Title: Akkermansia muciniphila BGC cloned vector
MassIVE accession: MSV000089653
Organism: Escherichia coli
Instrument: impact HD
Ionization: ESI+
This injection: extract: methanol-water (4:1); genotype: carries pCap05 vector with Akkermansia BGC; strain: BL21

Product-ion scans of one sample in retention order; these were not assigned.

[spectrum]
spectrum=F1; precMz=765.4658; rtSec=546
(195.006,7)
(198.975,52)
(487.245,6)
(489.263,6)
(509.225,8)
(511.236,4)
(591.537,8)
(763.531,9)
(765.467,100)

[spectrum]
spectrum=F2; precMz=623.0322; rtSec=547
(168.002,5)
(216.923,5)
(226.955,4)
(267.939,4)
(289.944,7)
(290.933,4)
(291.938,5)
(292.926,4)
(331.957,9)
(351.957,9)
(393.973,28)
(395.966,5)
(413.979,19)
(415.970,11)
(455.986,20)
(457.983,7)
(475.996,15)
(477.990,37)
(478.990,11)
(540.007,95)
(541.012,15)
(542.005,4)
(558.018,25)
(602.030,7)
(619.446,7)
(620.444,8)
(621.428,5)
(623.031,100)

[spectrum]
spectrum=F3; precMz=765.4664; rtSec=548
(195.002,4)
(198.974,51)
(216.984,10)
(226.946,5)
(437.193,3)
(487.246,6)
(489.261,4)
(509.229,5)
(591.536,6)
(763.547,5)
(765.466,100)

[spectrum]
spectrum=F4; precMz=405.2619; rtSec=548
(181.948,5)
(184.889,6)
(405.261,100)

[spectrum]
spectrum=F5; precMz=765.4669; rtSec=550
(195.004,9)
(198.974,57)
(199.975,4)
(216.921,4)
(216.990,5)
(226.955,5)
(301.215,5)
(326.269,8)
(487.241,7)
(488.256,4)
(509.225,7)
(511.245,3)
(577.522,5)
(591.536,10)
(762.533,6)
(763.537,7)
(765.468,100)

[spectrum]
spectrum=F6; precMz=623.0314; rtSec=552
(90.979,8)
(158.964,7)
(216.923,14)
(226.953,14)
(329.956,5)
(331.955,10)
(333.951,6)
(351.965,4)
(352.895,4)
(353.952,6)
(391.975,5)
(393.971,26)
(395.963,5)
(413.975,11)
(415.974,18)
(455.987,16)
(475.995,10)
(477.990,40)
(494.006,6)
(540.005,91)
(541.008,10)
(558.016,23)
(559.026,7)
(620.441,9)
(621.410,6)
(623.030,100)

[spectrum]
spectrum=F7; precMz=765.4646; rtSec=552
(158.964,5)
(195.002,6)
(198.974,60)
(216.983,8)
(226.953,10)
(299.187,3)
(301.213,6)
(326.273,5)
(435.193,2)
(487.242,7)
(509.227,5)
(591.530,11)
(592.530,4)
(765.464,100)

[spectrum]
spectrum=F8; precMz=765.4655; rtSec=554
(90.977,7)
(158.966,8)
(176.992,2)
(184.072,2)
(195.006,3)
(198.974,49)
(199.976,3)
(200.979,2)
(216.920,3)
(216.984,9)
(218.918,2)
(226.952,27)
(301.211,2)
(326.267,4)
(352.902,3)
(362.930,4)
(430.913,4)
(435.194,2)
(487.248,4)
(489.257,2)
(509.230,6)
(510.227,2)
(511.235,3)
(591.534,7)
(592.535,3)
(691.424,4)
(762.542,2)
(765.464,100)

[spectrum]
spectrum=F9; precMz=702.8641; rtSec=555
(90.978,8)
(158.965,25)
(226.952,100)
(294.939,5)
(362.927,15)
(430.915,7)

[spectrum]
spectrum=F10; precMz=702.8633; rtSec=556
(90.978,7)
(158.965,26)
(184.075,12)
(226.952,100)
(227.956,5)
(294.940,4)
(362.926,18)
(430.911,6)
(563.536,5)

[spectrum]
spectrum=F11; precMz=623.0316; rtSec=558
(287.948,4)
(289.942,6)
(290.927,4)
(291.936,3)
(292.924,4)
(331.953,10)
(351.959,8)
(353.955,5)
(373.966,4)
(393.969,16)
(413.977,12)
(415.972,10)
(455.985,13)
(457.976,4)
(475.994,15)
(477.989,31)
(478.989,3)
(540.006,83)
(541.003,7)
(558.016,24)
(623.032,100)

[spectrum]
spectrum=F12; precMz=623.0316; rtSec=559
(289.944,7)
(290.928,4)
(329.958,5)
(331.954,8)
(351.961,7)
(393.971,18)
(413.978,17)
(415.974,14)
(455.986,10)
(457.984,4)
(475.994,12)
(477.989,30)
(540.006,80)
(541.008,7)
(558.017,28)
(623.031,100)

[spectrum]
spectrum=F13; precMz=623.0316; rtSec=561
(289.946,4)
(331.955,8)
(351.961,6)
(353.954,4)
(393.972,20)
(413.978,10)
(415.974,13)
(455.988,17)
(457.983,5)
(475.993,18)
(477.989,37)
(540.006,94)
(541.010,11)
(558.016,33)
(623.031,100)

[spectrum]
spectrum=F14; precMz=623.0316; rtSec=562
(125.992,4)
(269.939,4)
(287.949,4)
(289.944,8)
(309.952,4)
(331.953,9)
(351.959,7)
(353.956,5)
(393.970,20)
(395.965,5)
(413.977,11)
(415.972,9)
(455.987,19)
(457.982,4)
(475.993,21)
(477.989,34)
(478.987,4)
(540.005,85)
(541.009,8)
(558.016,32)
(559.020,4)
(623.032,100)

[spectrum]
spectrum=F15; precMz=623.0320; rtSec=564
(289.944,7)
(331.954,9)
(351.960,8)
(353.956,6)
(393.970,17)
(413.977,11)
(415.971,10)
(455.988,17)
(457.984,5)
(475.995,20)
(477.990,31)
(540.006,85)
(541.008,11)
(558.016,33)
(623.031,100)

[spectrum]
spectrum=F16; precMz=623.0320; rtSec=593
(289.945,5)
(291.939,5)
(329.956,4)
(331.954,10)
(351.961,9)
(353.957,4)
(393.969,18)
(395.964,4)
(413.977,12)
(415.973,10)
(455.987,15)
(457.982,5)
(475.994,21)
(477.990,36)
(478.986,5)
(540.006,93)
(541.008,10)
(558.018,30)
(623.032,100)

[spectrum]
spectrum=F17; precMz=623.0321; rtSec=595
(125.991,4)
(269.937,4)
(289.942,5)
(291.938,4)
(331.954,11)
(351.959,9)
(353.956,5)
(393.971,20)
(413.978,12)
(415.973,13)
(455.988,15)
(457.983,6)
(475.993,22)
(477.989,36)
(478.993,4)
(540.006,98)
(541.009,12)
(558.017,28)
(623.032,100)

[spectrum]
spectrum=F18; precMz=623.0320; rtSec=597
(269.936,4)
(287.950,5)
(289.945,6)
(290.928,4)
(311.947,4)
(329.957,4)
(331.954,12)
(351.960,8)
(353.957,4)
(373.964,4)
(393.970,22)
(413.977,13)
(415.972,15)
(455.988,17)
(457.983,6)
(475.994,22)
(477.989,36)
(478.984,4)
(540.006,95)
(541.008,12)
(558.017,34)
(559.020,4)
(623.032,100)

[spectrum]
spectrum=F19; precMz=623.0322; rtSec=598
(289.942,7)
(290.929,4)
(329.959,4)
(331.954,11)
(351.960,8)
(353.957,4)
(393.971,22)
(395.967,4)
(413.977,12)
(415.974,12)
(455.987,17)
(457.983,7)
(475.994,20)
(477.989,29)
(478.990,4)
(540.006,89)
(541.008,11)
(558.017,31)
(623.033,100)

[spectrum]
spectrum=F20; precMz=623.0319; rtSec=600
(289.944,6)
(290.925,4)
(329.959,4)
(331.955,9)
(333.952,4)
(351.959,9)
(353.955,5)
(373.963,4)
(393.969,21)
(413.978,12)
(415.974,14)
(455.987,17)
(457.982,5)
(475.993,18)
(477.989,34)
(540.007,88)
(541.008,11)
(558.017,31)
(623.032,100)
